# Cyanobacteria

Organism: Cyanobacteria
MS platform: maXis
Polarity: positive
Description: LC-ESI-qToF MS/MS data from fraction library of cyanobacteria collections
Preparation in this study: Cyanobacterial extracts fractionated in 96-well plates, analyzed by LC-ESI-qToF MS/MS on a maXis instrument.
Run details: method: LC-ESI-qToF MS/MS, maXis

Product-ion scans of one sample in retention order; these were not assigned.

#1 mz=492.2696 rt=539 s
mz: 490.4320; ab: 89
mz: 490.3513; ab: 92
mz: 489.2467; ab: 89
mz: 473.2773; ab: 98
mz: 292.1590; ab: 89
mz: 284.3158; ab: 87
mz: 273.1914; ab: 100
mz: 263.0953; ab: 90
mz: 249.1091; ab: 79
mz: 239.1555; ab: 75

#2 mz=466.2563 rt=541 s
mz: 464.2818; ab: 100
mz: 463.3480; ab: 14
mz: 463.2833; ab: 33
mz: 382.1924; ab: 10
mz: 337.3211; ab: 10
mz: 336.1740; ab: 15
mz: 327.2283; ab: 12
mz: 201.9945; ab: 10
mz: 167.1018; ab: 10
mz: 123.1131; ab: 10

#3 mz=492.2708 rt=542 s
mz: 490.3047; ab: 41
mz: 489.8049; ab: 28
mz: 459.3855; ab: 31
mz: 452.3247; ab: 36
mz: 451.3198; ab: 100
mz: 449.1700; ab: 28
mz: 288.9181; ab: 29
mz: 270.9720; ab: 28
mz: 138.0931; ab: 30
mz: 53.8958; ab: 33

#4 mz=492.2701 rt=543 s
mz: 490.3616; ab: 58
mz: 468.3371; ab: 41
mz: 451.3153; ab: 100
mz: 406.1900; ab: 40
mz: 341.2271; ab: 44
mz: 320.2327; ab: 45
mz: 234.0744; ab: 42
mz: 220.9315; ab: 40
mz: 149.1378; ab: 40
mz: 136.0456; ab: 42

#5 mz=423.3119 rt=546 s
mz: 409.3459; ab: 57
mz: 405.3326; ab: 100
mz: 393.3488; ab: 72
mz: 383.2215; ab: 62
mz: 367.3006; ab: 91
mz: 257.2318; ab: 52
mz: 253.2489; ab: 52
mz: 191.1764; ab: 60
mz: 187.1501; ab: 84
mz: 149.1309; ab: 55

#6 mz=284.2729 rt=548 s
mz: 265.2481; ab: 100
mz: 247.2384; ab: 64
mz: 199.1649; ab: 60
mz: 181.1578; ab: 46
mz: 167.1811; ab: 46
mz: 167.1406; ab: 52
mz: 149.1293; ab: 52
mz: 144.1529; ab: 47
mz: 125.0987; ab: 38
mz: 101.0559; ab: 40

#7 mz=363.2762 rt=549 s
mz: 361.1497; ab: 36
mz: 306.2794; ab: 35
mz: 297.2556; ab: 29
mz: 259.2485; ab: 31
mz: 238.0327; ab: 31
mz: 226.9497; ab: 100
mz: 174.9903; ab: 29
mz: 158.9582; ab: 40
mz: 157.0990; ab: 31
mz: 143.1156; ab: 29

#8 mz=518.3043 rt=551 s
mz: 516.3554; ab: 39
mz: 479.3426; ab: 45
mz: 476.2765; ab: 44
mz: 476.2058; ab: 49
mz: 475.2012; ab: 77
mz: 361.1548; ab: 47
mz: 276.0843; ab: 100
mz: 254.0601; ab: 44
mz: 253.0547; ab: 63
mz: 222.0691; ab: 38

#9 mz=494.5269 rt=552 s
mz: 465.8315; ab: 59
mz: 455.1365; ab: 100
mz: 447.8229; ab: 65
mz: 435.3217; ab: 99
mz: 416.2778; ab: 60
mz: 279.2126; ab: 65
mz: 173.0121; ab: 60
mz: 158.9805; ab: 72
mz: 142.9472; ab: 59
mz: 135.0083; ab: 64

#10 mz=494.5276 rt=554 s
mz: 492.2900; ab: 91
mz: 457.6689; ab: 78
mz: 451.7927; ab: 77
mz: 388.3249; ab: 81
mz: 377.0704; ab: 86
mz: 296.0206; ab: 75
mz: 268.2997; ab: 100
mz: 243.2833; ab: 84
mz: 216.0117; ab: 84
mz: 179.1072; ab: 75

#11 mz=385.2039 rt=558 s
mz: 383.3078; ab: 22
mz: 367.3368; ab: 22
mz: 341.3637; ab: 22
mz: 333.3098; ab: 24
mz: 319.3438; ab: 23
mz: 316.2273; ab: 37
mz: 315.2253; ab: 100
mz: 241.1934; ab: 27
mz: 217.1598; ab: 23
mz: 197.1433; ab: 22

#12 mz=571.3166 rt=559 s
mz: 569.3661; ab: 29
mz: 569.3120; ab: 100
mz: 568.3915; ab: 26
mz: 401.2235; ab: 32
mz: 303.1561; ab: 21
mz: 301.2246; ab: 21
mz: 251.1610; ab: 44
mz: 226.9503; ab: 25
mz: 117.0910; ab: 21
mz: 95.0886; ab: 26

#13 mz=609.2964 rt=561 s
mz: 582.3101; ab: 57
mz: 581.3106; ab: 100
mz: 580.3099; ab: 36
mz: 553.2783; ab: 50
mz: 535.3002; ab: 36
mz: 522.2980; ab: 81
mz: 507.2705; ab: 44
mz: 493.2645; ab: 62
mz: 435.2553; ab: 71
mz: 421.2387; ab: 98

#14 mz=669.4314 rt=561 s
mz: 667.4468; ab: 17
mz: 667.3228; ab: 29
mz: 666.3239; ab: 30
mz: 490.2910; ab: 19
mz: 489.2935; ab: 24
mz: 429.2773; ab: 12
mz: 385.2285; ab: 13
mz: 343.2588; ab: 11
mz: 310.1093; ab: 16
mz: 309.1045; ab: 100

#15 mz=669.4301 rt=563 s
mz: 667.3392; ab: 12
mz: 666.3208; ab: 21
mz: 490.2855; ab: 9
mz: 489.2886; ab: 27
mz: 469.3155; ab: 10
mz: 362.9832; ab: 9
mz: 337.1674; ab: 9
mz: 311.1059; ab: 12
mz: 310.1083; ab: 32
mz: 309.1042; ab: 100

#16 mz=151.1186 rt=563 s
mz: 137.1130; ab: 5
mz: 136.1107; ab: 15
mz: 135.1026; ab: 100
mz: 134.0943; ab: 19
mz: 133.0319; ab: 6
mz: 120.0821; ab: 21
mz: 119.0693; ab: 5
mz: 98.9570; ab: 5
mz: 93.0873; ab: 6
mz: 77.0517; ab: 7

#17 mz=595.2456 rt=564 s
mz: 577.2815; ab: 61
mz: 567.2958; ab: 64
mz: 551.2943; ab: 73
mz: 549.2832; ab: 79
mz: 523.2975; ab: 66
mz: 503.2412; ab: 50
mz: 464.2732; ab: 100
mz: 450.2480; ab: 52
mz: 435.2116; ab: 47
mz: 226.9536; ab: 72

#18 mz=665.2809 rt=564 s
mz: 601.2764; ab: 30
mz: 592.3047; ab: 19
mz: 591.2949; ab: 40
mz: 590.2829; ab: 44
mz: 589.2776; ab: 77
mz: 562.2808; ab: 27
mz: 561.2819; ab: 100
mz: 489.2928; ab: 20
mz: 309.1034; ab: 30
mz: 262.1434; ab: 19

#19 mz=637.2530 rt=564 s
mz: 635.3626; ab: 55
mz: 565.2686; ab: 75
mz: 564.2559; ab: 100
mz: 563.2689; ab: 83
mz: 535.2714; ab: 52
mz: 489.2271; ab: 57
mz: 272.8455; ab: 40
mz: 226.9528; ab: 58
mz: 173.0959; ab: 40
mz: 133.1006; ab: 40

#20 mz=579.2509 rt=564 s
mz: 562.2892; ab: 29
mz: 561.2817; ab: 100
mz: 533.2477; ab: 71
mz: 523.2614; ab: 35
mz: 511.2889; ab: 26
mz: 463.2138; ab: 43
mz: 460.2208; ab: 39
mz: 446.2822; ab: 27
mz: 423.2350; ab: 26
mz: 317.2313; ab: 25

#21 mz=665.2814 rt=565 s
mz: 601.2821; ab: 24
mz: 592.2922; ab: 21
mz: 591.2916; ab: 55
mz: 590.2811; ab: 52
mz: 589.2780; ab: 100
mz: 575.2949; ab: 17
mz: 562.2884; ab: 29
mz: 561.2809; ab: 64
mz: 473.2275; ab: 14
mz: 309.0999; ab: 13

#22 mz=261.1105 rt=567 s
mz: 259.3232; ab: 34
mz: 259.1197; ab: 100
mz: 240.0146; ab: 34
mz: 230.8807; ab: 40
mz: 221.1066; ab: 43
mz: 196.1725; ab: 34
mz: 188.1088; ab: 44
mz: 171.0757; ab: 44
mz: 141.0623; ab: 37
mz: 128.9854; ab: 37

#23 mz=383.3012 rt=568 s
mz: 381.2947; ab: 15
mz: 366.3223; ab: 41
mz: 365.3183; ab: 100
mz: 239.1785; ab: 16
mz: 229.1616; ab: 16
mz: 225.1623; ab: 16
mz: 211.1460; ab: 24
mz: 199.1452; ab: 20
mz: 197.1341; ab: 21
mz: 171.1181; ab: 14

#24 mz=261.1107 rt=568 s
mz: 259.1155; ab: 64
mz: 243.0695; ab: 75
mz: 242.1057; ab: 98
mz: 220.0987; ab: 74
mz: 215.0889; ab: 85
mz: 187.0486; ab: 72
mz: 149.1332; ab: 70
mz: 135.1122; ab: 100
mz: 133.1077; ab: 79
mz: 131.0020; ab: 94

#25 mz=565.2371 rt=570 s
mz: 538.2493; ab: 37
mz: 537.2836; ab: 100
mz: 522.3034; ab: 49
mz: 510.2478; ab: 59
mz: 508.2588; ab: 47
mz: 449.1938; ab: 63
mz: 430.9159; ab: 45
mz: 338.0082; ab: 36
mz: 165.0427; ab: 38
mz: 158.9686; ab: 88

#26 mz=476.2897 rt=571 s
mz: 473.3438; ab: 84
mz: 473.2765; ab: 56
mz: 473.0974; ab: 100
mz: 439.3109; ab: 68
mz: 436.3200; ab: 48
mz: 427.3260; ab: 50
mz: 421.1626; ab: 46
mz: 245.7724; ab: 42
mz: 147.0798; ab: 46
mz: 147.0412; ab: 51

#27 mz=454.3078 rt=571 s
mz: 424.3192; ab: 57
mz: 423.3187; ab: 39
mz: 422.3158; ab: 100
mz: 329.2035; ab: 15
mz: 257.2375; ab: 12
mz: 256.2272; ab: 17
mz: 224.2005; ab: 76
mz: 207.1723; ab: 24
mz: 189.1652; ab: 10
mz: 105.0707; ab: 13

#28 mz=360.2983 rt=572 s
mz: 282.2824; ab: 21
mz: 256.2689; ab: 31
mz: 226.9507; ab: 32
mz: 185.0511; ab: 19
mz: 158.9580; ab: 22
mz: 150.0311; ab: 20
mz: 122.0951; ab: 47
mz: 109.1006; ab: 24
mz: 105.0680; ab: 100
mz: 103.0532; ab: 21

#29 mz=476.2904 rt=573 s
mz: 474.3591; ab: 19
mz: 474.1079; ab: 68
mz: 473.1003; ab: 100
mz: 435.3192; ab: 26
mz: 419.2898; ab: 34
mz: 417.2715; ab: 19
mz: 385.7152; ab: 21
mz: 175.1167; ab: 19
mz: 172.1137; ab: 21
mz: 140.0706; ab: 33

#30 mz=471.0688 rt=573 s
mz: 469.2951; ab: 49
mz: 468.5107; ab: 15
mz: 315.3061; ab: 17
mz: 253.1977; ab: 16
mz: 245.1796; ab: 16
mz: 208.0964; ab: 17
mz: 185.1266; ab: 15
mz: 172.1143; ab: 100
mz: 125.0609; ab: 15
mz: 116.0500; ab: 18

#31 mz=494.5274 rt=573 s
mz: 491.3378; ab: 73
mz: 453.3177; ab: 100
mz: 435.3198; ab: 54
mz: 417.7593; ab: 51
mz: 368.2363; ab: 60
mz: 353.2498; ab: 50
mz: 242.1113; ab: 51
mz: 233.0708; ab: 52
mz: 226.9455; ab: 80
mz: 168.0677; ab: 51

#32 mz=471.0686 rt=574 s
mz: 469.3982; ab: 12
mz: 469.2934; ab: 21
mz: 452.3127; ab: 9
mz: 390.3009; ab: 10
mz: 364.2993; ab: 17
mz: 286.0302; ab: 25
mz: 173.1173; ab: 11
mz: 172.1142; ab: 100
mz: 128.1457; ab: 16
mz: 116.0510; ab: 35

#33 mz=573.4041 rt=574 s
mz: 571.3174; ab: 84
mz: 570.4235; ab: 90
mz: 570.3195; ab: 100
mz: 494.2492; ab: 71
mz: 397.3408; ab: 66
mz: 349.2082; ab: 71
mz: 335.2153; ab: 72
mz: 330.0914; ab: 82
mz: 247.0745; ab: 74
mz: 175.9446; ab: 75

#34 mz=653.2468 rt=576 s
mz: 649.4516; ab: 64
mz: 593.2726; ab: 70
mz: 591.2947; ab: 61
mz: 576.2632; ab: 67
mz: 566.2845; ab: 100
mz: 551.2675; ab: 48
mz: 549.2781; ab: 62
mz: 522.3004; ab: 55
mz: 503.2382; ab: 55
mz: 465.2271; ab: 62

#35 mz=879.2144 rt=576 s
mz: 875.5276; ab: 11
mz: 475.0923; ab: 12
mz: 473.1003; ab: 56
mz: 472.1042; ab: 22
mz: 471.1014; ab: 100
mz: 470.2815; ab: 10
mz: 405.3288; ab: 13
mz: 286.0590; ab: 10
mz: 200.9607; ab: 10
mz: 172.1176; ab: 23

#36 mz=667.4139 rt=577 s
mz: 623.3348; ab: 23
mz: 599.3197; ab: 25
mz: 445.2958; ab: 23
mz: 443.2847; ab: 50
mz: 283.2664; ab: 29
mz: 264.1056; ab: 70
mz: 263.2306; ab: 24
mz: 263.1022; ab: 100
mz: 221.0828; ab: 22
mz: 204.0608; ab: 32

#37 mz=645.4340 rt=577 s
mz: 643.3698; ab: 19
mz: 466.2980; ab: 19
mz: 465.2921; ab: 33
mz: 286.1125; ab: 40
mz: 285.1069; ab: 90
mz: 241.1160; ab: 17
mz: 240.1067; ab: 20
mz: 239.1017; ab: 100
mz: 210.0735; ab: 24
mz: 195.1143; ab: 40

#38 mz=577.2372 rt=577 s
mz: 575.3478; ab: 46
mz: 562.2947; ab: 39
mz: 561.2894; ab: 100
mz: 550.2890; ab: 47
mz: 549.2922; ab: 78
mz: 521.2816; ab: 56
mz: 475.2063; ab: 35
mz: 461.2322; ab: 49
mz: 449.2358; ab: 37
mz: 421.2347; ab: 45

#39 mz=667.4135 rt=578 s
mz: 665.4915; ab: 36
mz: 664.4318; ab: 20
mz: 487.2800; ab: 52
mz: 444.2915; ab: 47
mz: 443.2863; ab: 47
mz: 286.1973; ab: 17
mz: 268.0200; ab: 17
mz: 264.1029; ab: 41
mz: 263.0999; ab: 100
mz: 217.0964; ab: 21

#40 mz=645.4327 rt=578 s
mz: 466.2929; ab: 18
mz: 465.2994; ab: 40
mz: 286.1092; ab: 17
mz: 285.1067; ab: 94
mz: 242.1213; ab: 20
mz: 240.1003; ab: 19
mz: 239.1011; ab: 100
mz: 226.9485; ab: 29
mz: 221.1391; ab: 15
mz: 195.1118; ab: 33

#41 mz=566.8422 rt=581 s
mz: 565.2853; ab: 14
mz: 564.3608; ab: 16
mz: 532.3530; ab: 18
mz: 498.8982; ab: 18
mz: 432.9151; ab: 16
mz: 430.9123; ab: 100
mz: 362.9226; ab: 90
mz: 294.9367; ab: 30
mz: 226.9494; ab: 83
mz: 166.0933; ab: 14

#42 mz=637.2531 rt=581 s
mz: 620.2954; ab: 33
mz: 619.2899; ab: 90
mz: 574.2476; ab: 40
mz: 573.2486; ab: 43
mz: 560.2758; ab: 46
mz: 559.2704; ab: 80
mz: 549.2802; ab: 23
mz: 546.2564; ab: 60
mz: 545.2548; ab: 100
mz: 473.2332; ab: 23

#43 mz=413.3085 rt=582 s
mz: 395.3333; ab: 100
mz: 377.3184; ab: 47
mz: 367.3318; ab: 49
mz: 311.2323; ab: 46
mz: 279.2058; ab: 42
mz: 271.2065; ab: 49
mz: 262.1825; ab: 43
mz: 222.1610; ab: 35
mz: 159.1299; ab: 35
mz: 105.0675; ab: 44

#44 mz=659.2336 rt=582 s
mz: 657.4261; ab: 65
mz: 657.3768; ab: 56
mz: 656.5204; ab: 41
mz: 641.2743; ab: 50
mz: 585.2475; ab: 86
mz: 556.3875; ab: 48
mz: 539.1984; ab: 48
mz: 537.2256; ab: 100
mz: 526.1797; ab: 50
mz: 158.9754; ab: 48

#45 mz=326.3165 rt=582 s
mz: 324.3374; ab: 12
mz: 324.2299; ab: 10
mz: 317.7672; ab: 13
mz: 285.2758; ab: 21
mz: 284.2906; ab: 18
mz: 257.2620; ab: 17
mz: 256.2617; ab: 100
mz: 226.1107; ab: 9
mz: 158.1525; ab: 11
mz: 116.1072; ab: 10

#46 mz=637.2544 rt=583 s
mz: 620.2950; ab: 25
mz: 619.2916; ab: 73
mz: 587.2647; ab: 12
mz: 574.2526; ab: 18
mz: 573.2507; ab: 24
mz: 560.2723; ab: 17
mz: 559.2690; ab: 44
mz: 546.2577; ab: 49
mz: 545.2538; ab: 100
mz: 503.2436; ab: 11

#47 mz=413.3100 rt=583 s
mz: 395.3305; ab: 100
mz: 312.2375; ab: 82
mz: 298.2187; ab: 70
mz: 269.1895; ab: 88
mz: 253.1971; ab: 68
mz: 217.1575; ab: 63
mz: 203.1501; ab: 68
mz: 159.1163; ab: 80
mz: 145.0993; ab: 71
mz: 133.1011; ab: 63

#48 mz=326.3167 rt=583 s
mz: 324.2337; ab: 8
mz: 285.2954; ab: 13
mz: 279.0132; ab: 8
mz: 257.2628; ab: 15
mz: 256.2634; ab: 100
mz: 223.2330; ab: 8
mz: 114.1284; ab: 7
mz: 102.0892; ab: 14
mz: 96.0964; ab: 9
mz: 72.9206; ab: 8

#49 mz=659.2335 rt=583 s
mz: 657.3740; ab: 99
mz: 641.2761; ab: 100
mz: 615.2963; ab: 51
mz: 614.2404; ab: 50
mz: 613.2407; ab: 99
mz: 587.2595; ab: 77
mz: 586.2499; ab: 53
mz: 585.2427; ab: 74
mz: 537.2240; ab: 53
mz: 521.1875; ab: 59

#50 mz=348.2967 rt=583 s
mz: 346.3078; ab: 88
mz: 346.2486; ab: 70
mz: 346.1560; ab: 75
mz: 336.9306; ab: 88
mz: 333.2957; ab: 70
mz: 296.2713; ab: 71
mz: 277.0724; ab: 71
mz: 262.1054; ab: 100
mz: 156.0416; ab: 68
mz: 135.0014; ab: 96

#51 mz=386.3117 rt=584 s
mz: 367.3334; ab: 34
mz: 348.3235; ab: 100
mz: 275.9707; ab: 22
mz: 255.2071; ab: 21
mz: 234.2274; ab: 22
mz: 144.0890; ab: 28
mz: 137.0691; ab: 29
mz: 105.0676; ab: 40
mz: 98.1040; ab: 22
mz: 55.9723; ab: 23

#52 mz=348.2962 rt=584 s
mz: 346.2704; ab: 76
mz: 346.0845; ab: 76
mz: 345.2456; ab: 68
mz: 289.1365; ab: 69
mz: 281.9051; ab: 77
mz: 257.1107; ab: 69
mz: 255.1683; ab: 69
mz: 252.1042; ab: 69
mz: 200.8397; ab: 100
mz: 120.0811; ab: 74

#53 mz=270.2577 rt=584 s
mz: 268.1666; ab: 58
mz: 260.1985; ab: 51
mz: 253.1700; ab: 56
mz: 223.1763; ab: 64
mz: 204.9603; ab: 55
mz: 203.0705; ab: 100
mz: 196.0024; ab: 69
mz: 111.1237; ab: 65

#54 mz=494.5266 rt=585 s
mz: 492.8004; ab: 41
mz: 457.7845; ab: 43
mz: 356.2300; ab: 45
mz: 309.8127; ab: 45
mz: 268.0493; ab: 42
mz: 259.0508; ab: 49
mz: 226.9517; ab: 100
mz: 179.1368; ab: 49
mz: 178.0945; ab: 49
mz: 105.0675; ab: 40

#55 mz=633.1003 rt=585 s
mz: 619.2823; ab: 37
mz: 573.2485; ab: 54
mz: 559.2653; ab: 51
mz: 545.2529; ab: 100
mz: 543.2668; ab: 29
mz: 477.2258; ab: 30
mz: 430.9110; ab: 55
mz: 388.2212; ab: 27
mz: 226.9523; ab: 40
mz: 158.9653; ab: 53

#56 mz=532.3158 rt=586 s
mz: 530.5248; ab: 100
mz: 530.3794; ab: 73
mz: 529.8013; ab: 46
mz: 529.4248; ab: 38
mz: 529.3190; ab: 43
mz: 521.8552; ab: 41
mz: 462.7490; ab: 41
mz: 276.1213; ab: 44
mz: 226.9494; ab: 47
mz: 220.0871; ab: 44

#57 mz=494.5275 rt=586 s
mz: 492.7830; ab: 48
mz: 435.3388; ab: 42
mz: 423.2482; ab: 41
mz: 417.3094; ab: 41
mz: 324.9182; ab: 44
mz: 252.8726; ab: 39
mz: 226.9515; ab: 100
mz: 221.1391; ab: 43
mz: 200.0088; ab: 38
mz: 167.1687; ab: 41

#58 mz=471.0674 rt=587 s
mz: 469.3375; ab: 39
mz: 469.2892; ab: 100
mz: 468.3046; ab: 41
mz: 468.2658; ab: 29
mz: 352.2239; ab: 32
mz: 268.0250; ab: 39
mz: 265.9609; ab: 32
mz: 173.1212; ab: 28
mz: 172.1145; ab: 81
mz: 128.1464; ab: 36

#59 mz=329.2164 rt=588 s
mz: 327.3404; ab: 52
mz: 327.2469; ab: 54
mz: 304.2909; ab: 89
mz: 286.2976; ab: 100
mz: 286.2772; ab: 63
mz: 286.1945; ab: 55
mz: 285.2808; ab: 91
mz: 268.2726; ab: 78
mz: 187.0572; ab: 52
mz: 169.0522; ab: 54

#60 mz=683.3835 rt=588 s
mz: 681.4000; ab: 74
mz: 613.3354; ab: 100
mz: 457.2790; ab: 77
mz: 412.3824; ab: 60
mz: 305.2044; ab: 74
mz: 304.2249; ab: 60
mz: 235.0993; ab: 58
mz: 219.2146; ab: 58
mz: 206.0389; ab: 58
mz: 175.1518; ab: 65

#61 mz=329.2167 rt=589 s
mz: 327.1924; ab: 45
mz: 287.2878; ab: 35
mz: 286.3222; ab: 43
mz: 286.2836; ab: 100
mz: 285.2751; ab: 33
mz: 283.1714; ab: 36
mz: 268.2753; ab: 64
mz: 267.2736; ab: 43
mz: 263.8866; ab: 36
mz: 107.0902; ab: 43

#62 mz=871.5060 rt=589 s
mz: 869.5703; ab: 18
mz: 595.2802; ab: 26
mz: 594.2789; ab: 61
mz: 593.2704; ab: 100
mz: 592.2650; ab: 51
mz: 534.2520; ab: 28
mz: 533.2545; ab: 71
mz: 463.3402; ab: 18
mz: 395.2192; ab: 16
mz: 235.1571; ab: 16

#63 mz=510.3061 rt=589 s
mz: 508.5437; ab: 100
mz: 508.3672; ab: 12
mz: 508.3217; ab: 17
mz: 507.8131; ab: 14
mz: 507.3265; ab: 34
mz: 499.3507; ab: 17
mz: 472.0998; ab: 10
mz: 467.3516; ab: 13
mz: 256.2610; ab: 14
mz: 213.1765; ab: 10

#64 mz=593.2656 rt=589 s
mz: 590.4156; ab: 37
mz: 565.3066; ab: 65
mz: 551.3320; ab: 53
mz: 537.2853; ab: 100
mz: 491.2475; ab: 45
mz: 478.2682; ab: 39
mz: 428.7637; ab: 35
mz: 342.0226; ab: 32
mz: 263.2115; ab: 32
mz: 221.0861; ab: 36

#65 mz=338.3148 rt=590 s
mz: 336.1967; ab: 8
mz: 257.2631; ab: 28
mz: 256.2621; ab: 100
mz: 250.0896; ab: 6
mz: 215.0656; ab: 7
mz: 189.1250; ab: 7
mz: 162.0760; ab: 8
mz: 158.1511; ab: 10
mz: 110.0984; ab: 7
mz: 99.9372; ab: 7

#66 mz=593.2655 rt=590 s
mz: 591.3824; ab: 81
mz: 590.4238; ab: 100
mz: 566.2826; ab: 90
mz: 565.2850; ab: 94
mz: 548.2652; ab: 74
mz: 537.2897; ab: 97
mz: 536.2779; ab: 73
mz: 525.2910; ab: 68
mz: 477.2262; ab: 83
mz: 465.2667; ab: 75

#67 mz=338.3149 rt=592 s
mz: 326.7567; ab: 8
mz: 319.1516; ab: 9
mz: 301.1158; ab: 8
mz: 295.1725; ab: 8
mz: 271.0772; ab: 9
mz: 257.2660; ab: 11
mz: 256.2613; ab: 100
mz: 191.0672; ab: 10
mz: 171.0224; ab: 10
mz: 149.1356; ab: 9

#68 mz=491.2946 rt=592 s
mz: 489.3364; ab: 45
mz: 489.2549; ab: 21
mz: 488.8309; ab: 54
mz: 488.3297; ab: 100
mz: 451.3702; ab: 23
mz: 445.3752; ab: 21
mz: 297.2785; ab: 20
mz: 243.9325; ab: 23
mz: 139.0302; ab: 23
mz: 135.1029; ab: 20

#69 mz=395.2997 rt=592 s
mz: 393.2944; ab: 22
mz: 393.2093; ab: 100
mz: 379.3265; ab: 16
mz: 362.2028; ab: 12
mz: 357.1478; ab: 12
mz: 329.2457; ab: 18
mz: 284.6877; ab: 11
mz: 264.2870; ab: 11
mz: 180.1126; ab: 10
mz: 107.0838; ab: 10

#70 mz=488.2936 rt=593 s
mz: 486.3451; ab: 59
mz: 485.8898; ab: 41
mz: 485.7901; ab: 59
mz: 485.2859; ab: 100
mz: 391.2175; ab: 46
mz: 351.1929; ab: 45
mz: 287.1266; ab: 44
mz: 232.1396; ab: 42
mz: 207.2136; ab: 43
mz: 175.1486; ab: 41

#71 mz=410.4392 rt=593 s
mz: 371.1648; ab: 100
mz: 346.1107; ab: 61
mz: 335.1135; ab: 63
mz: 285.2283; ab: 69
mz: 202.0452; ab: 70
mz: 184.0834; ab: 63
mz: 183.1182; ab: 64
mz: 174.0418; ab: 61
mz: 139.1474; ab: 79
mz: 135.1144; ab: 64

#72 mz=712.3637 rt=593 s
mz: 710.4474; ab: 14
mz: 687.7711; ab: 14
mz: 627.4437; ab: 13
mz: 573.1431; ab: 12
mz: 497.2684; ab: 47
mz: 496.2652; ab: 100
mz: 332.1388; ab: 12
mz: 302.1436; ab: 13
mz: 271.0869; ab: 12
mz: 129.0529; ab: 13

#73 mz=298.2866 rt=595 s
mz: 296.2504; ab: 66
mz: 296.1888; ab: 66
mz: 296.1648; ab: 68
mz: 296.1374; ab: 56
mz: 275.0291; ab: 71
mz: 205.1255; ab: 59
mz: 184.8889; ab: 100
mz: 169.1139; ab: 53
mz: 158.1886; ab: 64
mz: 63.9405; ab: 49

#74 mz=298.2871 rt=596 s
mz: 291.9512; ab: 68
mz: 280.2438; ab: 68
mz: 267.1443; ab: 85
mz: 251.9146; ab: 89
mz: 227.9543; ab: 68
mz: 201.1611; ab: 100
mz: 184.8943; ab: 85
mz: 147.1161; ab: 89
mz: 115.9635; ab: 91
mz: 95.0964; ab: 98

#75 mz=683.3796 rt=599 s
mz: 681.4482; ab: 100
mz: 679.5573; ab: 80
mz: 679.4526; ab: 87
mz: 616.3649; ab: 80
mz: 515.3102; ab: 82
mz: 467.3007; ab: 87
mz: 306.1338; ab: 82
mz: 279.1125; ab: 78
mz: 264.2644; ab: 97
mz: 208.1457; ab: 80

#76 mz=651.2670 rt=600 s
mz: 649.4527; ab: 20
mz: 634.3083; ab: 26
mz: 633.3027; ab: 45
mz: 605.2765; ab: 18
mz: 587.2614; ab: 31
mz: 578.2792; ab: 17
mz: 560.2730; ab: 49
mz: 559.2681; ab: 100
mz: 549.2847; ab: 20
mz: 473.2264; ab: 19

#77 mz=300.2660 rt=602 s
mz: 298.3117; ab: 100
mz: 298.2368; ab: 37
mz: 283.1627; ab: 56
mz: 240.9032; ab: 50
mz: 184.8899; ab: 56
mz: 169.1917; ab: 42
mz: 159.1236; ab: 36
mz: 125.0947; ab: 37
mz: 105.0308; ab: 38
mz: 102.0648; ab: 47

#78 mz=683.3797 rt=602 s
mz: 680.4036; ab: 52
mz: 626.4281; ab: 60
mz: 410.2164; ab: 69
mz: 405.1317; ab: 63
mz: 375.2024; ab: 47
mz: 226.9523; ab: 61
mz: 217.0838; ab: 46
mz: 214.0702; ab: 100
mz: 206.1385; ab: 49
mz: 154.0571; ab: 47

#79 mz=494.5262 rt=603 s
mz: 492.2356; ab: 95
mz: 491.3576; ab: 97
mz: 463.2971; ab: 91
mz: 463.2628; ab: 79
mz: 405.3415; ab: 83
mz: 327.0629; ab: 81
mz: 294.9406; ab: 83
mz: 208.8843; ab: 79
mz: 207.1740; ab: 100
mz: 139.0327; ab: 78

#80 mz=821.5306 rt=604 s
mz: 819.4749; ab: 100
mz: 785.5197; ab: 69
mz: 674.3079; ab: 75
mz: 430.3221; ab: 60
mz: 428.8952; ab: 62
mz: 393.3582; ab: 60
mz: 386.2365; ab: 61
mz: 298.0170; ab: 68
mz: 158.9655; ab: 64
mz: 134.9852; ab: 75

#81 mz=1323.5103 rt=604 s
mz: 986.5251; ab: 6
mz: 675.3088; ab: 20
mz: 674.3007; ab: 52
mz: 673.2988; ab: 100
mz: 566.8931; ab: 6
mz: 430.9208; ab: 10
mz: 418.2123; ab: 7
mz: 372.9410; ab: 6
mz: 226.9523; ab: 8
mz: 158.9647; ab: 12

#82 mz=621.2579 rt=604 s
mz: 619.4110; ab: 55
mz: 593.2658; ab: 66
mz: 561.2917; ab: 43
mz: 549.2787; ab: 68
mz: 548.2772; ab: 49
mz: 547.2656; ab: 100
mz: 461.2285; ab: 45
mz: 352.9072; ab: 42
mz: 322.2698; ab: 44
mz: 265.9558; ab: 43

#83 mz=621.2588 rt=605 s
mz: 619.4213; ab: 34
mz: 562.2869; ab: 64
mz: 561.2834; ab: 100
mz: 548.2702; ab: 21
mz: 533.2415; ab: 21
mz: 461.2294; ab: 18
mz: 460.2405; ab: 17
mz: 447.2127; ab: 26
mz: 446.2041; ab: 27
mz: 226.9452; ab: 20

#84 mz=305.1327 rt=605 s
mz: 303.1344; ab: 100
mz: 303.1078; ab: 81
mz: 227.9545; ab: 50
mz: 159.1210; ab: 69
mz: 149.0192; ab: 51
mz: 128.0674; ab: 51

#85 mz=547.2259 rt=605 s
mz: 545.4482; ab: 79
mz: 545.3781; ab: 67
mz: 516.2471; ab: 86
mz: 488.2378; ab: 74
mz: 487.2166; ab: 100
mz: 476.2200; ab: 99
mz: 473.1947; ab: 78
mz: 461.2048; ab: 65
mz: 231.2224; ab: 63
mz: 184.8890; ab: 80

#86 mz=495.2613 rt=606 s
mz: 481.2876; ab: 36
mz: 360.1876; ab: 28
mz: 329.1529; ab: 29
mz: 245.1149; ab: 30
mz: 226.9531; ab: 100
mz: 220.0634; ab: 31
mz: 169.0880; ab: 27
mz: 158.9685; ab: 27
mz: 127.0426; ab: 42
mz: 125.0568; ab: 29

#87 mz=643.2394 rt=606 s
mz: 641.4164; ab: 29
mz: 640.4091; ab: 43
mz: 639.3939; ab: 31
mz: 543.2176; ab: 32
mz: 540.2396; ab: 25
mz: 539.2343; ab: 33
mz: 343.2590; ab: 35
mz: 265.2033; ab: 26
mz: 173.0756; ab: 100
mz: 165.1221; ab: 25

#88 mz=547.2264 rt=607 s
mz: 545.3685; ab: 100
mz: 545.3105; ab: 45
mz: 516.2404; ab: 44
mz: 504.2481; ab: 50
mz: 484.2340; ab: 43
mz: 481.2725; ab: 48
mz: 476.2205; ab: 47
mz: 474.1992; ab: 47
mz: 281.1773; ab: 50
mz: 107.9648; ab: 45

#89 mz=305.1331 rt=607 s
mz: 303.1413; ab: 66
mz: 303.1285; ab: 49
mz: 301.7274; ab: 55
mz: 265.8615; ab: 69
mz: 234.1540; ab: 88
mz: 221.1390; ab: 58
mz: 196.9757; ab: 69
mz: 189.1345; ab: 73
mz: 151.1470; ab: 100

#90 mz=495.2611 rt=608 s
mz: 493.3719; ab: 38
mz: 493.2208; ab: 17
mz: 414.2632; ab: 17
mz: 413.2596; ab: 21
mz: 362.9235; ab: 31
mz: 294.9337; ab: 19
mz: 270.3132; ab: 16
mz: 226.9490; ab: 100
mz: 158.9624; ab: 22
mz: 153.0978; ab: 21

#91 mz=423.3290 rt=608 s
mz: 339.2639; ab: 35
mz: 328.2711; ab: 40
mz: 327.2658; ab: 100
mz: 203.1838; ab: 40
mz: 193.1576; ab: 34
mz: 175.1469; ab: 49
mz: 161.1305; ab: 34
mz: 147.1154; ab: 40
mz: 135.1137; ab: 32
mz: 133.1010; ab: 41

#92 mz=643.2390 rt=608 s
mz: 641.4224; ab: 39
mz: 640.4083; ab: 63
mz: 639.4108; ab: 100
mz: 539.2367; ab: 49
mz: 344.2554; ab: 59
mz: 343.2577; ab: 39
mz: 285.0774; ab: 44
mz: 283.2662; ab: 36
mz: 173.0824; ab: 36
mz: 170.0985; ab: 40

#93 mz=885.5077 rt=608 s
mz: 497.3191; ab: 6
mz: 496.2998; ab: 29
mz: 495.5649; ab: 11
mz: 495.3722; ab: 8
mz: 495.2976; ab: 100
mz: 494.5650; ab: 16
mz: 415.2752; ab: 10
mz: 414.2731; ab: 7
mz: 413.2648; ab: 27
mz: 216.9194; ab: 7

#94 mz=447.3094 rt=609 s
mz: 445.3558; ab: 24
mz: 445.2379; ab: 26
mz: 444.3489; ab: 19
mz: 430.3342; ab: 22
mz: 429.3336; ab: 58
mz: 290.2514; ab: 30
mz: 289.2500; ab: 100
mz: 226.9510; ab: 31
mz: 193.0849; ab: 22
mz: 164.0800; ab: 26

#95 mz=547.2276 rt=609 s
mz: 516.2446; ab: 89
mz: 489.2578; ab: 88
mz: 489.2278; ab: 89
mz: 488.2748; ab: 78
mz: 488.2116; ab: 75
mz: 487.2088; ab: 85
mz: 476.2183; ab: 100
mz: 473.2018; ab: 83
mz: 460.2583; ab: 73
mz: 435.2501; ab: 80

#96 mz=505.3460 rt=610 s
mz: 503.4040; ab: 100
mz: 503.3716; ab: 75
mz: 445.2874; ab: 57
mz: 434.2931; ab: 55
mz: 391.3401; ab: 55
mz: 333.2227; ab: 57
mz: 333.1138; ab: 62
mz: 284.2914; ab: 94
mz: 216.0852; ab: 55
mz: 206.1213; ab: 75

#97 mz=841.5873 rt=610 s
mz: 771.4871; ab: 19
mz: 452.3813; ab: 27
mz: 451.3755; ab: 52
mz: 449.3541; ab: 17
mz: 431.3446; ab: 16
mz: 414.2668; ab: 26
mz: 413.2648; ab: 100
mz: 321.1205; ab: 14
mz: 301.1394; ab: 16
mz: 257.1745; ab: 14

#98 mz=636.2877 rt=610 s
mz: 634.3397; ab: 34
mz: 576.3976; ab: 32
mz: 575.3879; ab: 100
mz: 569.3127; ab: 25
mz: 503.2303; ab: 25
mz: 502.2301; ab: 53
mz: 501.2313; ab: 47
mz: 500.2276; ab: 89
mz: 362.9194; ab: 22
mz: 335.1779; ab: 26

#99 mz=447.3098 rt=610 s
mz: 445.3575; ab: 16
mz: 445.3266; ab: 30
mz: 429.3354; ab: 32
mz: 404.3036; ab: 13
mz: 290.2577; ab: 13
mz: 289.2495; ab: 100
mz: 288.2462; ab: 16
mz: 193.0822; ab: 46
mz: 164.0810; ab: 37
mz: 163.0708; ab: 12

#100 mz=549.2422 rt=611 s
mz: 547.2693; ab: 100
mz: 522.2943; ab: 40
mz: 521.2894; ab: 28
mz: 517.2413; ab: 27
mz: 474.2002; ab: 30
mz: 448.2122; ab: 30
mz: 447.2224; ab: 33
mz: 435.2465; ab: 33
mz: 434.2455; ab: 26
mz: 263.1472; ab: 27
